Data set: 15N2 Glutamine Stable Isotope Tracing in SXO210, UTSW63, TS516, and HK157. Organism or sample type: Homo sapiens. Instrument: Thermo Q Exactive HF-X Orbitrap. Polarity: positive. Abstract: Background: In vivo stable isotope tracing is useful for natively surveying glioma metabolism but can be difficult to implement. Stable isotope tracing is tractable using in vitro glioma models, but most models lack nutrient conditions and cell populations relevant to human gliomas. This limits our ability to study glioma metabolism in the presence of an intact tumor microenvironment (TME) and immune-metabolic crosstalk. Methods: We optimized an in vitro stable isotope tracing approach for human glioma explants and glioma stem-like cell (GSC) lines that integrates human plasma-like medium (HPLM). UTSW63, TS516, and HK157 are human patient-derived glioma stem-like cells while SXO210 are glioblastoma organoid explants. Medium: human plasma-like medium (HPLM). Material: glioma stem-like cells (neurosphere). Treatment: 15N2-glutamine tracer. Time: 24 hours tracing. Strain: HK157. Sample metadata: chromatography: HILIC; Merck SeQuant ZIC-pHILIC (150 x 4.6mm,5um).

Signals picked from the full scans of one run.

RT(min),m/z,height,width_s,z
10.45,478.976,4.0e4,6,-
10.45,198.866,3.8e4,6,-
10.45,239.105,3.3e4,13,-
10.45,760.582,3.2e4,6,-
10.45,182.891,2.9e4,8,-
10.45,377.916,2.8e4,7,-
10.45,342.899,2.5e4,6,-
10.45,232.065,2.4e4,12,-
10.47,132.065,4.1e5,7,-
10.47,210.133,2.7e5,14,-
10.47,294.834,2.4e5,7,-
10.47,398.809,2.1e5,6,-
10.47,382.836,1.2e5,7,-
10.47,205.081,1.2e5,8,-
10.47,114.055,9.4e4,8,-
10.47,183.964,9.3e4,7,-
10.47,247.092,7.4e4,5,-
10.47,271.052,7.1e4,10,-
10.47,134.044,6.9e4,8,-
10.47,436.765,6.1e4,7,-
10.47,236.889,6.1e4,6,-
10.47,356.838,6.0e4,6,-
10.47,73.273,5.9e4,5,-
10.47,430.757,4.4e4,5,-
10.47,365.206,3.9e4,13,-
10.47,540.739,3.9e4,5,-
10.47,338.340,3.7e4,14,-
10.49,174.886,2.0e5,8,-
10.49,414.783,1.3e5,6,-
10.49,284.869,9.5e4,7,-
10.49,316.816,7.6e4,8,-
10.49,338.798,7.3e4,6,-
10.49,429.011,7.3e4,7,-
10.49,248.058,7.1e4,19,-
10.49,177.086,6.8e4,9,-
10.49,220.915,6.8e4,8,-
10.49,534.732,6.4e4,5,-
10.49,420.792,6.3e4,7,-
10.49,450.992,5.6e4,7,-
10.49,204.097,5.0e4,7,-
10.49,472.974,5.0e4,7,-
10.49,257.931,5.0e4,5,-
10.49,518.758,4.8e4,5,-
10.49,556.714,4.5e4,5,-
10.49,160.910,4.4e4,6,-
10.49,217.081,4.3e4,20,-
10.49,195.122,4.1e4,14,-
10.49,627.937,3.6e4,7,-
10.49,340.864,3.4e4,6,-
10.49,307.025,3.3e4,14,-
10.49,354.025,3.3e4,8,-
10.49,476.786,3.1e4,5,-
10.49,220.886,3.1e4,12,-
10.49,531.968,3.0e4,13,-
10.50,300.843,1.4e5,8,-
10.50,309.093,1.0e5,9,-
10.50,198.088,1.0e5,14,-
10.50,322.824,7.6e4,8,-
10.50,374.845,5.3e4,12,-
10.50,144.065,4.2e4,7,-
10.50,204.912,2.4e4,7,-
10.52,196.868,2.5e5,12,-
10.52,358.871,5.6e4,12,-
10.52,371.996,4.6e4,30,-
10.52,212.841,4.6e4,10,-
10.52,262.896,4.5e4,11,-
10.52,182.892,3.4e4,5,-
10.52,297.081,2.9e4,49,-
10.52,107.085,2.8e4,31,-
10.52,329.037,2.7e4,6,-
10.52,151.096,2.4e4,5,-
10.52,492.814,2.4e4,10,-
10.54,238.852,2.9e4,12,-
10.56,382.875,3.1e4,8,-
10.58,172.922,3.4e4,12,-
10.58,144.047,2.5e4,21,-
10.60,74.096,2.7e5,272,-
10.60,122.083,7.6e4,9,-
10.62,338.883,6.8e4,75,-
10.62,398.849,4.8e4,39,-
10.64,78.955,3.1e5,53,-
10.64,90.074,3.2e4,5,-
10.64,156.948,2.9e4,13,-
10.64,220.925,2.7e4,35,-
10.64,236.898,2.4e4,19,-
10.66,160.901,4.4e5,13,-
10.66,80.948,1.4e5,22,-
10.68,94.929,1.5e5,132,-
10.68,304.898,7.5e4,56,-
10.68,250.891,4.0e4,39,-
10.68,98.919,3.3e4,24,-
10.70,132.076,3.3e5,6,-
10.70,96.922,1.1e5,111,-
10.70,309.164,7.2e4,23,-
10.70,448.117,3.7e4,19,-
10.70,240.093,3.7e4,30,-
10.70,208.934,3.0e4,135,-
10.72,375.007,4.6e4,38,-
10.72,200.893,4.0e4,14,-
10.72,98.984,3.2e4,22,-
